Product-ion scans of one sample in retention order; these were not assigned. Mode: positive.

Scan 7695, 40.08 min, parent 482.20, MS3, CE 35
369.0732 1000
464.2281 425
351.0861 312
454.2691 87
465.1973 37
436.0121 35
341.1171 25
306.3879 19
437.4504 18
351.8271 17
299.9648 12
282.1481 11

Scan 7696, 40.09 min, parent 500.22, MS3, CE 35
482.2707 1000
464.2436 471
369.0488 169
472.2570 146
351.1165 58
341.1414 40
300.0555 34
387.3346 32
452.1147 31
454.2892 26
465.6192 21
365.2787 17
270.4249 16
282.3077 15
455.0715 15
137.6584 14
367.8739 14
483.4272 11
185.3787 10
437.3344 10

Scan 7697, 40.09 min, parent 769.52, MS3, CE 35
670.5053 1000
454.3539 311
437.3619 287
766.3820 79

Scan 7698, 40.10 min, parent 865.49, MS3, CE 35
847.4878 1000
734.2944 435
801.6596 405
732.4234 348
667.5798 170
340.5084 170
653.4075 162
778.4537 128
718.3917 114
743.4095 112
323.8963 65
536.4338 45
767.3885 40

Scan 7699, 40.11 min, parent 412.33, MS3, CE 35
394.2624 1000
352.2496 657
377.3102 288
306.0148 235
353.2900 209
349.5074 129
350.2761 118
307.0287 84
265.1819 62
395.1910 54
266.2242 41
334.2836 27
370.1990 27

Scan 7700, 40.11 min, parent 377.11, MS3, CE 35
335.1634 1000
334.2663 704
305.8537 408
349.1566 371
228.5014 290
221.1433 221
266.3763 200
264.8732 66
236.2148 66

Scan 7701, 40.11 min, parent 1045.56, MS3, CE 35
834.4470 1000
811.2605 562
833.4625 539
1028.6941 285
1009.6804 271
866.0513 204
423.6336 177
1027.3673 174
551.3585 159
463.4869 121
484.9663 99
992.6804 95
868.4242 91
948.3303 84
678.7737 61

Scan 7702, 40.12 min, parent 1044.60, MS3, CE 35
1027.6937 1000
833.4708 841
1008.5945 807
1026.6523 538
584.2425 369
815.2511 321
314.3608 304
518.7736 292
389.3821 292
834.6240 290
678.4023 271
462.9604 219
380.5235 143
810.5735 132
350.3016 86

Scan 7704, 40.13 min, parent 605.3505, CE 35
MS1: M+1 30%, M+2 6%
482.2291 1000
500.2159 802
587.4210 282
464.2376 246
369.0284 162
387.2333 90
472.3705 77
419.3118 70
569.3984 52
454.2424 50
351.1163 30
586.7344 29
306.2553 28
594.2067 24
437.3837 13
288.2618 12
255.0063 11

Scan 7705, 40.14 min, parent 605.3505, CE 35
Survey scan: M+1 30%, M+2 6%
482.1885 1000
500.1881 958
587.3287 373
483.2883 325
501.3419 281
464.1667 228
369.1038 149
419.3032 104
465.2519 96
588.4271 96
387.1432 81
472.2408 70
306.1251 29
351.1236 28
569.3002 28
370.1047 28
454.2877 26
473.3546 22
401.3582 21
420.3012 21
455.3580 16
352.2144 15

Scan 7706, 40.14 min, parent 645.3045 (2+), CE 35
827.4225 1000
884.4435 450
463.2807 392
435.2319 190
674.2054 175
616.3735 150
406.1255 132
627.6078 80
835.8655 69
816.4993 57
818.1964 57
350.0532 48
1157.5374 46
727.8903 38
941.5560 37
582.9516 36
868.0677 32
772.4210 31
876.9586 30
794.1192 30
836.7084 29
809.3015 29

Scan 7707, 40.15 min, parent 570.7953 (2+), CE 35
439.9782 1000
634.4031 328
878.5361 324
879.6619 112
635.5179 111
245.0948 68
507.1649 67
263.1004 62
562.2653 32
235.2569 27
639.5263 24
708.4567 21
618.5642 19
617.3359 18
724.3443 18
503.9764 18
561.3594 17
480.4289 16
1008.4414 15
441.6707 15
790.1125 14
521.4024 12

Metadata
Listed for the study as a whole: food metagenome, blank sample
Instrument: LTQ-FT (Thermo Fisher Scientific)
This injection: organism: food metagenome; food: Lactic acid bacteria beverages
Project: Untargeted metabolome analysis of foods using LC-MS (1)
